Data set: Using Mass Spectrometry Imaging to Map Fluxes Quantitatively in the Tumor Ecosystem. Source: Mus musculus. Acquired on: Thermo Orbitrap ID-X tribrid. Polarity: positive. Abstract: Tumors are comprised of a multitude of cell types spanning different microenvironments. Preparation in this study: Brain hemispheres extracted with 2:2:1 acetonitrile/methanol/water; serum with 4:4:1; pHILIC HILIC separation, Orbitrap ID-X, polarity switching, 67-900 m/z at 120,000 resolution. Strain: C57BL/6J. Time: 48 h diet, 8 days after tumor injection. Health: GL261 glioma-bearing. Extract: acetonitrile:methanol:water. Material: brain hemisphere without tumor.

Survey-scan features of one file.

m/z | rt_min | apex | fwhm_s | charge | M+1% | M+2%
95.060 | 7.67 | 1.0e4 | 12 | - | - | -
148.060 | 7.67 | 8.5e3 | 13 | - | - | -
74.096 | 7.67 | 8.2e3 | 15 | - | - | -
598.136 | 7.67 | 7.5e3 | 10 | - | - | -
599.139 | 7.67 | 7.3e3 | 8 | - | - | -
597.133 | 7.67 | 6.1e3 | 12 | - | - | -
410.026 | 7.67 | 5.7e3 | 15 | - | - | -
409.023 | 7.67 | 5.6e3 | 10 | - | - | -
193.143 | 7.67 | 3.0e3 | 38 | - | - | -
185.077 | 7.71 | 8.5e3 | 12 | - | - | -
293.137 | 7.71 | 7.1e3 | 8 | - | - | -
240.142 | 7.71 | 4.7e3 | 56 | - | - | -
587.099 | 7.71 | 3.5e3 | 10 | - | - | -
232.140 | 7.71 | 3.4e3 | 14 | - | - | -
372.092 | 7.74 | 2.3e4 | 10 | - | - | -
190.107 | 7.74 | 1.7e4 | 15 | - | - | -
295.143 | 7.74 | 1.3e4 | 10 | - | - | -
373.096 | 7.74 | 1.1e4 | 10 | - | - | -
294.140 | 7.74 | 9.5e3 | 10 | - | - | -
88.076 | 7.74 | 8.6e3 | 15 | - | - | -
155.067 | 7.74 | 7.1e3 | 10 | - | - | -
370.078 | 7.74 | 5.8e3 | 8 | - | - | -
123.080 | 7.74 | 5.6e3 | 13 | - | - | -
166.086 | 7.74 | 4.0e3 | 23 | - | - | -
110.060 | 7.74 | 3.3e3 | 25 | - | - | -
142.086 | 7.74 | 2.7e3 | 25 | - | - | -
368.079 | 7.77 | 5.3e4 | 10 | - | - | -
212.092 | 7.77 | 5.2e4 | 17 | - | - | -
367.075 | 7.77 | 5.0e4 | 10 | - | - | -
364.058 | 7.77 | 4.1e4 | 10 | - | - | -
391.064 | 7.77 | 3.7e4 | 12 | 1 | 36 | 18
442.043 | 7.77 | 1.7e4 | 12 | - | - | -
106.086 | 7.77 | 1.2e4 | 12 | - | - | -
408.029 | 7.77 | 1.2e4 | 12 | - | - | -
732.140 | 7.77 | 1.2e4 | 8 | - | - | -
390.061 | 7.77 | 1.2e4 | 12 | - | - | -
170.092 | 7.77 | 1.0e4 | 35 | - | - | -
152.054 | 7.77 | 8.5e3 | 10 | - | - | -
389.057 | 7.77 | 8.2e3 | 10 | - | - | -
447.059 | 7.77 | 7.6e3 | 10 | - | - | -
86.096 | 7.77 | 7.5e3 | 15 | - | - | -
402.021 | 7.77 | 6.2e3 | 10 | - | - | -
540.030 | 7.77 | 5.3e3 | 10 | - | - | -
394.074 | 7.77 | 4.5e3 | 8 | - | - | -
249.046 | 7.77 | 4.3e3 | 13 | - | - | -
97.076 | 7.77 | 3.7e3 | 96 | - | - | -
427.378 | 7.77 | 3.4e3 | 25 | - | - | -
159.113 | 7.77 | 3.3e3 | 15 | - | - | -
198.149 | 7.77 | 3.3e3 | 17 | - | - | -
188.176 | 7.77 | 2.6e3 | 25 | - | - | -
234.077 | 7.80 | 2.8e4 | 50 | - | - | -
213.073 | 7.80 | 2.5e4 | 44 | - | - | -
432.112 | 7.80 | 9.0e3 | 14 | 1 | 44 | -
464.025 | 7.80 | 8.8e3 | 10 | - | - | -
430.105 | 7.80 | 4.4e3 | 10 | - | - | -
365.207 | 7.80 | 3.9e3 | 37 | - | - | -
121.086 | 7.83 | 1.2e4 | 23 | - | - | -
95.060 | 7.83 | 1.2e4 | 21 | - | - | -
114.091 | 7.83 | 1.1e4 | 27 | - | - | -
128.953 | 7.83 | 9.9e3 | 19 | - | - | -
87.044 | 7.83 | 9.1e3 | 27 | - | - | -
123.964 | 7.83 | 8.7e3 | 10 | - | - | -
203.139 | 7.83 | 4.9e3 | 41 | - | - | -
123.040 | 7.83 | 4.5e3 | 35 | - | - | -
194.117 | 7.83 | 4.0e3 | 67 | - | - | -
338.886 | 7.83 | 3.7e3 | 10 | - | - | -
220.925 | 7.87 | 1.7e4 | 19 | - | - | -
426.992 | 7.87 | 4.3e3 | 19 | - | - | -
193.133 | 7.87 | 3.2e3 | 85 | - | - | -
138.066 | 7.87 | 2.9e3 | 35 | - | - | -
164.067 | 7.87 | 2.7e3 | 10 | - | - | -
203.183 | 7.87 | 2.2e3 | 14 | - | - | -
283.019 | 7.90 | 3.4e4 | 10 | - | - | -
121.966 | 7.90 | 2.5e4 | 109 | - | - | -
83.060 | 7.90 | 2.3e4 | 52 | - | - | -
98.984 | 7.90 | 2.1e4 | 14 | - | - | -
93.045 | 7.90 | 1.9e4 | 12 | - | - | -
128.953 | 7.90 | 1.3e4 | 12 | - | - | -
243.074 | 7.90 | 1.3e4 | 17 | - | - | -
305.001 | 7.90 | 1.2e4 | 10 | - | - | -
339.014 | 7.90 | 8.4e3 | 17 | - | - | -
265.056 | 7.90 | 6.5e3 | 14 | - | - | -
278.064 | 7.90 | 5.6e3 | 8 | - | - | -
360.996 | 7.90 | 5.4e3 | 14 | - | - | -
111.080 | 7.90 | 2.5e3 | 31 | - | - | -
116.037 | 7.90 | 2.3e3 | 8 | - | - | -
281.117 | 7.93 | 5.1e4 | 10 | - | - | -
280.113 | 7.93 | 2.6e4 | 12 | - | - | -
279.110 | 7.93 | 1.3e4 | 14 | - | - | -
621.319 | 7.93 | 1.3e4 | 21 | 2 | 44 | -
278.125 | 7.93 | 1.2e4 | 16 | - | - | -
303.032 | 7.93 | 6.2e3 | 10 | - | - | -
277.103 | 7.93 | 5.3e3 | 12 | - | - | -
109.076 | 7.93 | 4.6e3 | 44 | - | - | -
125.107 | 7.93 | 4.3e3 | 93 | - | - | -
267.057 | 7.93 | 3.8e3 | 14 | - | - | -
198.124 | 7.93 | 3.6e3 | 54 | - | - | -
709.792 | 7.96 | 1.9e4 | 21 | - | - | -
512.017 | 7.96 | 1.4e4 | 10 | - | - | -
621.444 | 7.96 | 9.7e3 | 14 | - | - | -
534.989 | 7.96 | 9.2e3 | 10 | - | - | -
263.087 | 7.96 | 8.8e3 | 10 | - | - | -
507.991 | 7.96 | 8.2e3 | 8 | - | - | -
118.086 | 7.96 | 5.1e3 | 93 | - | - | -
78.009 | 7.96 | 4.5e3 | 54 | - | - | -
82.048 | 7.96 | 3.6e3 | 16 | - | - | -
116.002 | 7.96 | 3.6e3 | 37 | - | - | -
513.020 | 8.00 | 5.9e4 | 10 | 1 | 31 | 25
529.985 | 8.00 | 2.7e4 | 10 | 1 | 19 | -
136.062 | 8.00 | 2.6e4 | 8 | - | - | -
529.973 | 8.00 | 2.0e4 | 12 | 1 | 28 | -
710.222 | 8.00 | 1.7e4 | 23 | - | - | -
511.013 | 8.00 | 1.3e4 | 12 | - | - | -
103.131 | 8.00 | 1.2e4 | 10 | - | - | -
535.002 | 8.00 | 9.9e3 | 12 | - | - | -
589.010 | 8.00 | 8.6e3 | 10 | - | - | -
123.964 | 8.00 | 8.2e3 | 12 | - | - | -
551.954 | 8.00 | 8.1e3 | 10 | - | - | -
827.922 | 8.00 | 7.7e3 | 25 | 3 | 195 | -
103.075 | 8.00 | 7.1e3 | 35 | - | - | -
828.423 | 8.00 | 7.0e3 | 21 | - | - | -
551.967 | 8.00 | 6.8e3 | 10 | - | - | -
567.970 | 8.00 | 5.7e3 | 10 | - | - | -
86.096 | 8.00 | 4.8e3 | 31 | - | - | -
269.107 | 8.00 | 4.4e3 | 54 | - | - | -
90.021 | 8.00 | 4.0e3 | 77 | - | - | -
80.024 | 8.00 | 3.6e3 | 16 | - | - | -
427.378 | 8.00 | 2.6e3 | 16 | - | - | -
382.978 | 8.00 | 2.2e3 | 10 | - | - | -
242.642 | 8.03 | 3.6e4 | 12 | 2 | 30 | -
710.078 | 8.03 | 2.1e4 | 21 | - | - | -
112.051 | 8.03 | 1.9e4 | 29 | - | - | -
749.100 | 8.03 | 1.6e4 | 10 | 1 | 39 | -
744.083 | 8.03 | 1.4e4 | 10 | - | - | -
828.090 | 8.03 | 1.3e4 | 12 | - | - | -
148.060 | 8.03 | 1.2e4 | 19 | - | - | -
205.118 | 8.03 | 1.2e4 | 8 | - | - | -
121.086 | 8.03 | 1.1e4 | 8 | - | - | -
86.060 | 8.03 | 8.0e3 | 29 | - | - | -
123.080 | 8.03 | 6.9e3 | 17 | - | - | -
250.051 | 8.03 | 6.8e3 | 29 | - | - | -
306.094 | 8.03 | 4.6e3 | 10 | - | - | -
151.070 | 8.06 | 2.5e4 | 8 | - | - | -
259.042 | 8.06 | 2.4e4 | 10 | - | - | -
238.038 | 8.06 | 1.6e4 | 10 | - | - | -
249.072 | 8.06 | 1.2e4 | 10 | - | - | -
130.086 | 8.06 | 7.4e3 | 12 | - | - | -
84.044 | 8.06 | 7.0e3 | 41 | - | - | -
145.985 | 8.06 | 5.0e3 | 39 | - | - | -
189.123 | 8.06 | 4.3e3 | 54 | - | - | -
212.092 | 8.09 | 7.6e4 | 15 | - | - | -
88.111 | 8.09 | 4.0e4 | 58 | - | - | -
110.070 | 8.09 | 3.0e4 | 10 | - | - | -
122.095 | 8.09 | 2.4e4 | 46 | - | - | -
173.477 | 8.09 | 1.7e4 | 23 | - | - | -
352.084 | 8.09 | 1.3e4 | 8 | - | - | -
289.053 | 8.09 | 1.0e4 | 10 | - | - | -
336.103 | 8.09 | 8.7e3 | 8 | - | - | -
314.122 | 8.09 | 6.0e3 | 8 | - | - | -
275.037 | 8.09 | 5.7e3 | 10 | - | - | -
170.117 | 8.09 | 5.3e3 | 114 | - | - | -
346.064 | 8.09 | 4.8e3 | 8 | - | - | -
539.122 | 8.09 | 4.1e3 | 14 | - | - | -
239.135 | 8.09 | 3.8e3 | 12 | - | - | -
158.081 | 8.09 | 2.5e3 | 27 | - | - | -
305.098 | 8.13 | 7.2e4 | 10 | 1 | 18 | 21
336.110 | 8.13 | 7.0e4 | 10 | - | - | -
310.115 | 8.13 | 6.6e4 | 10 | - | - | -
151.071 | 8.13 | 6.4e4 | 8 | - | - | -
332.097 | 8.13 | 6.4e4 | 10 | - | - | -
148.060 | 8.13 | 6.2e4 | 10 | 1 | 16 | 20
335.107 | 8.13 | 5.9e4 | 10 | - | - | -
314.128 | 8.13 | 5.8e4 | 10 | - | - | -
337.113 | 8.13 | 5.1e4 | 10 | - | - | -
313.125 | 8.13 | 4.9e4 | 12 | - | - | -
334.103 | 8.13 | 4.6e4 | 10 | - | - | -
315.131 | 8.13 | 4.4e4 | 12 | - | - | -
331.093 | 8.13 | 4.1e4 | 10 | - | - | -
338.117 | 8.13 | 4.0e4 | 10 | - | - | -
312.121 | 8.13 | 3.9e4 | 10 | - | - | -
316.135 | 8.13 | 3.8e4 | 10 | - | - | -
309.111 | 8.13 | 3.4e4 | 12 | - | - | -
333.100 | 8.13 | 3.3e4 | 10 | - | - | -
311.118 | 8.13 | 2.9e4 | 10 | - | - | -
135.067 | 8.13 | 2.8e4 | 8 | - | - | -
150.067 | 8.13 | 2.8e4 | 8 | - | - | -
330.090 | 8.13 | 2.8e4 | 10 | - | - | -
308.108 | 8.13 | 2.5e4 | 10 | - | - | -
134.063 | 8.13 | 2.2e4 | 6 | - | - | -
348.070 | 8.13 | 1.8e4 | 10 | 1 | 38 | -
88.058 | 8.13 | 1.7e4 | 6 | - | - | -
133.060 | 8.13 | 1.6e4 | 8 | - | - | -
641.204 | 8.13 | 1.5e4 | 8 | - | - | -
640.201 | 8.13 | 1.5e4 | 8 | - | - | -
130.050 | 8.13 | 1.4e4 | 8 | - | - | -
343.054 | 8.13 | 1.3e4 | 10 | - | - | -
646.221 | 8.13 | 1.3e4 | 8 | - | - | -
647.224 | 8.13 | 1.3e4 | 8 | - | - | -
351.080 | 8.13 | 1.2e4 | 10 | - | - | -
353.087 | 8.13 | 1.1e4 | 8 | - | - | -
643.211 | 8.13 | 1.1e4 | 8 | - | - | -
133.080 | 8.13 | 1.0e4 | 10 | - | - | -
350.077 | 8.13 | 9.8e3 | 8 | - | - | -
710.365 | 8.13 | 9.2e3 | 25 | - | - | -
150.087 | 8.13 | 8.9e3 | 14 | - | - | -
404.025 | 8.13 | 8.5e3 | 8 | - | - | -
100.076 | 8.13 | 7.7e3 | 46 | - | - | -
354.091 | 8.13 | 7.3e3 | 8 | - | - | -
347.067 | 8.13 | 6.6e3 | 10 | - | - | -
211.992 | 8.13 | 6.6e3 | 8 | - | - | -
132.056 | 8.13 | 6.1e3 | 14 | - | - | -
72.081 | 8.13 | 5.9e3 | 15 | - | - | -
137.046 | 8.13 | 5.7e3 | 37 | - | - | -
105.074 | 8.13 | 5.2e3 | 14 | - | - | -
173.081 | 8.13 | 4.1e3 | 63 | - | - | -
127.087 | 8.13 | 3.2e3 | 27 | - | - | -
144.065 | 8.13 | 2.5e3 | 19 | - | - | -
123.055 | 8.16 | 4.4e4 | 145 | 1 | 8 | -
319.063 | 8.16 | 2.9e4 | 10 | - | - | -
136.062 | 8.16 | 2.7e4 | 21 | - | - | -
709.935 | 8.16 | 2.1e4 | 21 | - | - | -
190.107 | 8.16 | 1.7e4 | 13 | - | - | -
130.159 | 8.16 | 1.5e4 | 10 | - | - | -
121.086 | 8.16 | 1.1e4 | 25 | - | - | -
116.071 | 8.16 | 9.7e3 | 19 | - | - | -
103.131 | 8.16 | 9.5e3 | 8 | - | - | -
157.080 | 8.16 | 9.0e3 | 8 | - | - | -
132.102 | 8.16 | 7.9e3 | 21 | - | - | -
621.569 | 8.16 | 7.9e3 | 29 | - | - | -
828.590 | 8.16 | 7.9e3 | 17 | - | - | -
123.080 | 8.16 | 7.3e3 | 8 | - | - | -
190.010 | 8.16 | 7.0e3 | 12 | - | - | -
106.053 | 8.16 | 6.0e3 | 37 | - | - | -
262.140 | 8.16 | 5.1e3 | 10 | - | - | -
191.091 | 8.16 | 4.9e3 | 34 | - | - | -
347.058 | 8.16 | 4.3e3 | 15 | - | - | -
203.183 | 8.16 | 3.4e3 | 34 | - | - | -
155.070 | 8.16 | 2.8e3 | 23 | - | - | -
108.081 | 8.16 | 2.6e3 | 17 | - | - | -
198.953 | 8.19 | 7.4e4 | 10 | - | - | -
102.127 | 8.19 | 3.4e4 | 8 | - | - | -
622.190 | 8.19 | 2.5e4 | 8 | - | - | -
220.935 | 8.19 | 2.5e4 | 10 | - | - | -
618.176 | 8.19 | 2.3e4 | 8 | - | - | -
621.186 | 8.19 | 2.3e4 | 10 | - | - | -
623.193 | 8.19 | 2.2e4 | 10 | 1 | 59 | -
620.183 | 8.19 | 2.0e4 | 12 | - | - | -
151.075 | 8.19 | 1.9e4 | 12 | - | - | -
619.179 | 8.19 | 1.8e4 | 10 | - | - | -
276.930 | 8.19 | 1.7e4 | 10 | - | - | -
617.173 | 8.19 | 1.5e4 | 10 | - | - | -
625.200 | 8.19 | 1.0e4 | 8 | - | - | -
616.169 | 8.19 | 8.8e3 | 8 | - | - | -
131.118 | 8.19 | 7.4e3 | 25 | - | - | -
160.097 | 8.19 | 6.1e3 | 39 | - | - | -
91.054 | 8.19 | 5.9e3 | 19 | - | - | -
615.166 | 8.19 | 5.4e3 | 8 | - | - | -
311.096 | 8.19 | 3.7e3 | 10 | - | - | -
258.920 | 8.22 | 1.3e4 | 12 | - | - | -
199.180 | 8.22 | 6.0e3 | 125 | - | - | -
113.107 | 8.22 | 5.6e3 | 63 | - | - | -
107.060 | 8.22 | 4.0e3 | 13 | - | - | -
139.018 | 8.22 | 3.8e3 | 50 | - | - | -
126.091 | 8.22 | 3.4e3 | 35 | - | - | -
312.100 | 8.22 | 2.8e3 | 11 | - | - | -
236.938 | 8.25 | 7.3e4 | 286 | - | - | -
411.918 | 8.25 | 1.8e4 | 61 | - | - | -
93.040 | 8.25 | 1.3e4 | 13 | - | - | -
245.077 | 8.25 | 1.0e4 | 10 | - | - | -
263.087 | 8.25 | 8.8e3 | 11 | - | - | -
115.087 | 8.25 | 8.7e3 | 39 | - | - | -
168.102 | 8.25 | 6.8e3 | 12 | - | - | -
171.149 | 8.25 | 5.4e3 | 97 | - | - | -
237.937 | 8.25 | 3.6e3 | 10 | - | - | -
132.065 | 8.25 | 2.9e3 | 65 | - | - | -
97.065 | 8.25 | 2.7e3 | 8 | - | - | -
146.980 | 8.29 | 6.1e4 | 172 | 1 | 4 | -
550.868 | 8.29 | 2.2e4 | 36 | 1 | 19 | -
138.091 | 8.29 | 2.0e4 | 15 | - | - | -
90.091 | 8.29 | 1.5e4 | 59 | - | - | -
130.159 | 8.29 | 1.4e4 | 8 | - | - | -
114.091 | 8.29 | 1.2e4 | 17 | - | - | -
123.964 | 8.29 | 1.1e4 | 21 | - | - | -
199.987 | 8.29 | 6.9e3 | 8 | - | - | -
103.956 | 8.29 | 5.6e3 | 71 | - | - | -
133.063 | 8.29 | 5.5e3 | 110 | - | - | -
151.096 | 8.29 | 5.4e3 | 23 | - | - | -
257.973 | 8.29 | 5.0e3 | 8 | - | - | -
97.991 | 8.29 | 5.0e3 | 75 | - | - | -
241.965 | 8.29 | 4.7e3 | 38 | - | - | -
217.998 | 8.29 | 4.3e3 | 36 | - | - | -
276.196 | 8.29 | 4.0e3 | 98 | - | - | -
726.830 | 8.29 | 3.3e3 | 25 | - | - | -
116.037 | 8.29 | 2.6e3 | 19 | - | - | -
154.061 | 8.29 | 2.5e3 | 32 | - | - | -
374.905 | 8.32 | 3.1e4 | 34 | - | - | -
239.967 | 8.32 | 3.0e4 | 40 | - | - | -
275.988 | 8.32 | 2.9e4 | 48 | 1 | 13 | 14
299.004 | 8.32 | 1.8e4 | 34 | - | - | -
392.915 | 8.32 | 1.7e4 | 25 | - | - | -
880.827 | 8.32 | 1.4e4 | 38 | - | - | -
255.945 | 8.32 | 7.5e3 | 61 | - | - | -
592.825 | 8.32 | 5.2e3 | 46 | - | - | -
100.024 | 8.32 | 4.5e3 | 10 | - | - | -
566.846 | 8.32 | 4.3e3 | 40 | - | - | -
149.023 | 8.32 | 4.1e3 | 63 | - | - | -
88.233 | 8.32 | 3.9e3 | 36 | - | - | -
301.001 | 8.32 | 3.0e3 | 13 | - | - | -
182.077 | 8.32 | 2.5e3 | 19 | - | - | -
147.113 | 8.32 | 2.3e3 | 21 | - | - | -
257.978 | 8.35 | 7.2e4 | 42 | 1 | 11 | 15
704.864 | 8.35 | 5.0e4 | 40 | - | - | -
530.904 | 8.35 | 6.0e3 | 23 | - | - | -
317.015 | 8.35 | 6.0e3 | 34 | - | - | -
88.076 | 8.35 | 5.8e3 | 8 | - | - | -
139.018 | 8.35 | 5.4e3 | 11 | - | - | -
355.019 | 8.35 | 4.3e3 | 8 | - | - | -
376.902 | 8.35 | 4.0e3 | 36 | - | - | -
159.061 | 8.35 | 3.8e3 | 34 | - | - | -
98.984 | 8.38 | 6.9e4 | 40 | - | - | -
178.975 | 8.38 | 2.8e4 | 25 | - | - | -
280.994 | 8.38 | 1.3e4 | 48 | - | - | -
176.964 | 8.38 | 9.2e3 | 25 | - | - | -
123.040 | 8.38 | 8.4e3 | 21 | - | - | -
273.917 | 8.38 | 8.0e3 | 10 | - | - | -
141.051 | 8.38 | 6.8e3 | 17 | - | - | -
202.968 | 8.38 | 4.5e3 | 102 | - | - | -
164.067 | 8.38 | 4.5e3 | 21 | - | - | -
118.123 | 8.38 | 3.4e3 | 25 | - | - | -
200.128 | 8.38 | 2.0e3 | 19 | - | - | -
176.966 | 8.41 | 2.5e4 | 15 | - | - | -
352.922 | 8.41 | 8.9e3 | 32 | - | - | -
706.867 | 8.41 | 4.5e3 | 28 | - | - | -
158.959 | 8.45 | 4.3e4 | 19 | - | - | -
198.950 | 8.45 | 1.6e4 | 28 | - | - | -
193.995 | 8.45 | 1.2e4 | 32 | - | - | -
528.887 | 8.45 | 6.7e3 | 38 | - | - | -
257.973 | 8.45 | 6.6e3 | 36 | - | - | -
393.919 | 8.45 | 3.3e3 | 25 | - | - | -
729.810 | 8.45 | 2.4e3 | 32 | - | - | -
136.062 | 8.48 | 2.3e4 | 9 | - | - | -
199.987 | 8.48 | 8.3e3 | 23 | - | - | -
214.927 | 8.48 | 5.5e3 | 48 | - | - | -
240.968 | 8.48 | 4.1e3 | 40 | - | - | -
124.076 | 8.48 | 2.5e3 | 30 | - | - | -
145.134 | 8.51 | 1.1e4 | 11 | - | - | -
89.115 | 8.51 | 5.6e3 | 13 | - | - | -
529.903 | 8.51 | 5.3e3 | 23 | - | - | -
171.149 | 8.51 | 3.7e3 | 8 | - | - | -
190.067 | 8.51 | 2.3e3 | 46 | - | - | -
108.081 | 8.51 | 2.2e3 | 19 | - | - | -
449.048 | 8.54 | 2.9e4 | 11 | 1 | 39 | -
158.154 | 8.54 | 1.1e4 | 17 | - | - | -
121.086 | 8.54 | 1.0e4 | 11 | - | - | -
451.055 | 8.54 | 9.4e3 | 8 | 1 | 41 | -
112.051 | 8.54 | 9.0e3 | 21 | - | - | -
447.042 | 8.54 | 7.1e3 | 9 | - | - | -
89.060 | 8.54 | 6.6e3 | 42 | - | - | -
115.087 | 8.54 | 6.5e3 | 15 | - | - | -
195.123 | 8.54 | 5.6e3 | 116 | - | - | -
88.076 | 8.54 | 5.0e3 | 11 | - | - | -
795.960 | 8.54 | 4.9e3 | 11 | - | - | -
80.045 | 8.54 | 4.2e3 | 46 | - | - | -
97.005 | 8.54 | 3.7e3 | 23 | - | - | -
212.092 | 8.57 | 5.3e4 | 17 | - | - | -
619.996 | 8.57 | 1.8e4 | 13 | - | - | -
152.057 | 8.57 | 8.0e3 | 13 | - | - | -
448.045 | 8.57 | 7.8e3 | 9 | - | - | -
612.104 | 8.57 | 7.1e3 | 9 | - | - | -
444.022 | 8.57 | 7.0e3 | 7 | - | - | -
141.051 | 8.57 | 6.3e3 | 19 | - | - | -
390.882 | 8.57 | 5.4e3 | 280 | - | - | -
625.012 | 8.57 | 5.1e3 | 11 | - | - | -
222.149 | 8.57 | 3.8e3 | 178 | - | - | -
155.070 | 8.57 | 2.6e3 | 7 | - | - | -
200.957 | 8.57 | 1.8e3 | 19 | - | - | -
116.143 | 8.60 | 8.7e3 | 32 | - | - | -
95.060 | 8.60 | 6.2e3 | 17 | - | - | -
145.985 | 8.60 | 5.6e3 | 34 | - | - | -
103.956 | 8.60 | 4.4e3 | 36 | - | - | -
553.846 | 8.60 | 4.4e3 | 36 | 1 | 57 | -
375.905 | 8.60 | 3.1e3 | 27 | - | - | -
114.091 | 8.63 | 1.0e4 | 17 | - | - | -
93.045 | 8.63 | 8.1e3 | 13 | - | - | -
123.080 | 8.63 | 6.8e3 | 28 | - | - | -
123.100 | 8.63 | 5.8e3 | 17 | - | - | -
89.060 | 8.63 | 5.8e3 | 11 | - | - | -
82.048 | 8.63 | 3.3e3 | 42 | - | - | -
111.092 | 8.63 | 3.2e3 | 28 | - | - | -
144.065 | 8.63 | 2.6e3 | 19 | - | - | -
101.107 | 8.63 | 2.4e3 | 25 | - | - | -
105.954 | 8.63 | 2.2e3 | 19 | - | - | -
728.809 | 8.66 | 2.8e4 | 67 | - | - | -
93.040 | 8.66 | 1.5e4 | 57 | - | - | -
190.107 | 8.66 | 1.2e4 | 32 | - | - | -
87.044 | 8.66 | 8.6e3 | 30 | - | - | -
86.060 | 8.66 | 5.5e3 | 21 | - | - | -
116.002 | 8.66 | 4.5e3 | 46 | - | - | -
705.866 | 8.66 | 3.1e3 | 28 | - | - | -
97.065 | 8.66 | 2.5e3 | 15 | - | - | -
